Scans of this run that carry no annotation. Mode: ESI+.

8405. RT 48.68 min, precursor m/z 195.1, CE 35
big peaks (>30%): 194.7
small peaks (<10%): 138.9; 150.8; 176.9; 187.8

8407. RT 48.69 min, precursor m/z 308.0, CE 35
big peaks (>30%): 307.7
small peaks (<10%): 265.6; 279.8

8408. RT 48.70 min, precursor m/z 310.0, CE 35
big peaks (>30%): 309.7
small peaks (<10%): 267.6

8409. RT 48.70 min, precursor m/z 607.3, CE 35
big peaks (>30%): 607.0

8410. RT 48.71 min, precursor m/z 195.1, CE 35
big peaks (>30%): 194.8

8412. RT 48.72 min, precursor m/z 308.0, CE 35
big peaks (>30%): 307.7
small peaks (<10%): 265.7

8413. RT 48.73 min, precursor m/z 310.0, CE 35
big peaks (>30%): 309.6
small peaks (<10%): 267.6; 268.8; 281.8; 291.8

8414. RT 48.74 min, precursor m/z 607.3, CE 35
big peaks (>30%): 607.0

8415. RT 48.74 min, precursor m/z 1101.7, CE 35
big peaks (>30%): 665.0; 666.0; 1044.2; 1084.3
mid-size peaks (10-30%): 647.1; 648.0; 892.2; 893.1; 1043.5
small peaks (<10%): 485.1; 486.0; 608.2; 835.1; 860.0

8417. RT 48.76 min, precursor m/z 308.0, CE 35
big peaks (>30%): 307.6
small peaks (<10%): 265.7; 266.8; 272.2; 279.8; 289.9; 290.9

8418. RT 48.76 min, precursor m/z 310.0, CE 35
big peaks (>30%): 309.7
small peaks (<10%): 267.7

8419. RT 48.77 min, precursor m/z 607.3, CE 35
big peaks (>30%): 607.0
small peaks (<10%): 396.0

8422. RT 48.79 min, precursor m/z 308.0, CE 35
big peaks (>30%): 307.7
small peaks (<10%): 265.7

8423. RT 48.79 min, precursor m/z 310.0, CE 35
big peaks (>30%): 309.7
small peaks (<10%): 267.8

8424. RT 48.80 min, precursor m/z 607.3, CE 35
big peaks (>30%): 607.1
small peaks (<10%): 396.1

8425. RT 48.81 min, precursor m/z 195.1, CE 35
big peaks (>30%): 194.8

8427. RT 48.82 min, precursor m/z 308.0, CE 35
big peaks (>30%): 307.7
small peaks (<10%): 265.7

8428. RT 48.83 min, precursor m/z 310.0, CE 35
big peaks (>30%): 309.6
small peaks (<10%): 267.7; 268.7; 281.8; 291.9

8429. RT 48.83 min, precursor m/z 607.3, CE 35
big peaks (>30%): 607.0
small peaks (<10%): 396.0

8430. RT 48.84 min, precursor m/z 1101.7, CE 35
big peaks (>30%): 665.0; 666.1; 1044.2; 1084.3
mid-size peaks (10-30%): 647.0; 648.0; 892.2; 893.0; 1043.6
small peaks (<10%): 484.8; 486.0; 608.0; 860.1

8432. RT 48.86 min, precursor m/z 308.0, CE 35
big peaks (>30%): 307.7
small peaks (<10%): 265.7

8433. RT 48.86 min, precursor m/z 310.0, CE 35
big peaks (>30%): 309.7
small peaks (<10%): 267.7

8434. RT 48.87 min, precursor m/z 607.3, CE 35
big peaks (>30%): 607.1
small peaks (<10%): 395.9

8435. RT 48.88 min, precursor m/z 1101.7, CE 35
big peaks (>30%): 665.0; 666.0; 1044.3; 1084.4
mid-size peaks (10-30%): 647.0; 648.0; 892.2; 893.2; 1043.7
small peaks (<10%): 485.1; 485.9

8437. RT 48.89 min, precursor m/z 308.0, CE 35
big peaks (>30%): 307.7
small peaks (<10%): 265.6

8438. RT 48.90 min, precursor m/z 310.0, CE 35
big peaks (>30%): 309.7
small peaks (<10%): 251.9; 267.8; 268.7; 281.7; 291.8

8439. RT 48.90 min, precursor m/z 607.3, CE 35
big peaks (>30%): 607.0

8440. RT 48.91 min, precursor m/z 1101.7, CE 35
big peaks (>30%): 665.0; 666.1; 1044.2; 1084.3
mid-size peaks (10-30%): 646.9; 648.1; 892.1; 893.2
small peaks (<10%): 484.9; 486.0; 1043.5

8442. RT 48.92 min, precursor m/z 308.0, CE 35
big peaks (>30%): 307.7
small peaks (<10%): 265.7

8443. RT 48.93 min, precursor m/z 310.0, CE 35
big peaks (>30%): 309.7
small peaks (<10%): 267.7; 281.9

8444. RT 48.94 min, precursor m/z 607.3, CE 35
big peaks (>30%): 607.0
small peaks (<10%): 396.1

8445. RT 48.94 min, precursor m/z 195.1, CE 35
big peaks (>30%): 194.8
small peaks (<10%): 106.9; 135.9; 136.9; 148.8; 153.8; 166.9

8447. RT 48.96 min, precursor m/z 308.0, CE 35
big peaks (>30%): 307.7
small peaks (<10%): 265.6; 279.8

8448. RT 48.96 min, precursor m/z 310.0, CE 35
big peaks (>30%): 309.7
small peaks (<10%): 267.7

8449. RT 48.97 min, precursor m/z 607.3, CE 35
big peaks (>30%): 607.0

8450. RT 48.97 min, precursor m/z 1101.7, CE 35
big peaks (>30%): 665.0; 666.1; 1044.3; 1084.4
mid-size peaks (10-30%): 647.0; 648.0; 892.1; 893.0
small peaks (<10%): 484.9; 486.0; 607.0; 608.1; 860.2; 971.2; 1043.5; 1074.4; 1083.8

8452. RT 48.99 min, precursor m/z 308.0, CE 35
big peaks (>30%): 307.7
small peaks (<10%): 265.7; 279.7

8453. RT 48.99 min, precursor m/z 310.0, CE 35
big peaks (>30%): 309.7
small peaks (<10%): 267.7; 281.7

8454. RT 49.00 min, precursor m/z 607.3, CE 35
big peaks (>30%): 607.0
small peaks (<10%): 395.1

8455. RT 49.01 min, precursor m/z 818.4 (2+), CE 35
big peaks (>30%): 786.5; 809.6; 810.4; 818.4
mid-size peaks (10-30%): 736.4; 787.3; 1164.3
small peaks (<10%): 472.0; 571.0; 642.1; 679.5; 680.2; 737.3; 744.3; 778.0; 811.2; 994.3; 995.3; 1065.3; 1066.4; 1165.3; 1358.4

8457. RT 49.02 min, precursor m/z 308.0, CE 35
big peaks (>30%): 307.7
small peaks (<10%): 265.7; 279.7; 289.8; 290.7

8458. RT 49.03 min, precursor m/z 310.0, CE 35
big peaks (>30%): 309.6
small peaks (<10%): 267.6; 268.8; 281.7; 291.9

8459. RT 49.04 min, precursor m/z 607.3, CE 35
big peaks (>30%): 607.0
small peaks (<10%): 395.0

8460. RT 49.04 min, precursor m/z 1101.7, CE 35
big peaks (>30%): 665.0; 666.0; 1044.1; 1084.3
mid-size peaks (10-30%): 486.0; 646.9; 647.9; 892.0; 893.2
small peaks (<10%): 485.0; 835.1; 860.2; 971.1; 1043.4

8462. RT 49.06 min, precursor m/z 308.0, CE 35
big peaks (>30%): 307.7
small peaks (<10%): 265.7

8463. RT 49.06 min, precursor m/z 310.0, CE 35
big peaks (>30%): 309.7
small peaks (<10%): 267.7

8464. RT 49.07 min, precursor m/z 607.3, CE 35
big peaks (>30%): 607.0
small peaks (<10%): 394.9; 396.0

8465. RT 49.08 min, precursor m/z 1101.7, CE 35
big peaks (>30%): 665.0; 666.0; 1044.2; 1084.2
mid-size peaks (10-30%): 486.0; 647.0; 648.1; 893.2; 1043.5
small peaks (<10%): 485.0; 607.1; 860.3; 891.7; 892.3; 971.1

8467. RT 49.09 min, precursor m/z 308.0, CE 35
big peaks (>30%): 307.7
small peaks (<10%): 265.7; 266.8; 290.0; 290.9

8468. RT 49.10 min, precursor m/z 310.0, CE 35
big peaks (>30%): 309.7
small peaks (<10%): 233.9; 267.6; 281.8; 291.9

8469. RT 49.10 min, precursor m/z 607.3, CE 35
big peaks (>30%): 607.0
small peaks (<10%): 396.1

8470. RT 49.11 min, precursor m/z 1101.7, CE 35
big peaks (>30%): 665.0; 666.0; 1044.3; 1084.3
mid-size peaks (10-30%): 647.0; 648.1; 892.2; 893.1; 1043.6
small peaks (<10%): 484.9; 486.0; 607.0; 608.0; 860.2; 971.2

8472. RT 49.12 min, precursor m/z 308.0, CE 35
big peaks (>30%): 307.7
small peaks (<10%): 265.6

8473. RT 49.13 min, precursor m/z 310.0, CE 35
big peaks (>30%): 309.7
small peaks (<10%): 267.7

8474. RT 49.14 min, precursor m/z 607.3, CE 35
big peaks (>30%): 607.0

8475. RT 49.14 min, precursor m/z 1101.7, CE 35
big peaks (>30%): 665.0; 666.0; 1044.2; 1084.5
mid-size peaks (10-30%): 647.1; 648.0; 892.1; 893.1
small peaks (<10%): 485.0; 485.9; 859.7; 1043.5; 1083.8

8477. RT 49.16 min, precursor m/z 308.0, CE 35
big peaks (>30%): 307.7
small peaks (<10%): 265.6; 279.8

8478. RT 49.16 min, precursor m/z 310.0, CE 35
big peaks (>30%): 309.6
small peaks (<10%): 267.7; 268.8; 281.7; 291.2; 292.0

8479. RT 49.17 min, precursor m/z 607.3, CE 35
big peaks (>30%): 607.1
small peaks (<10%): 395.0

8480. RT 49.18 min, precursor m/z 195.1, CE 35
big peaks (>30%): 194.8
small peaks (<10%): 114.9; 120.8; 139.1; 153.0; 153.8; 167.0; 178.0

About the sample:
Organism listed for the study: Solanum lycopersicum
MS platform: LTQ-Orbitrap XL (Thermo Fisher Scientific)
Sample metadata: organism: Solanum lycopersicum; tissue: fruit; cultivar: Micro-Tom; dev stage: stage 2 fruit; ecotype: Micro-Tom
Study: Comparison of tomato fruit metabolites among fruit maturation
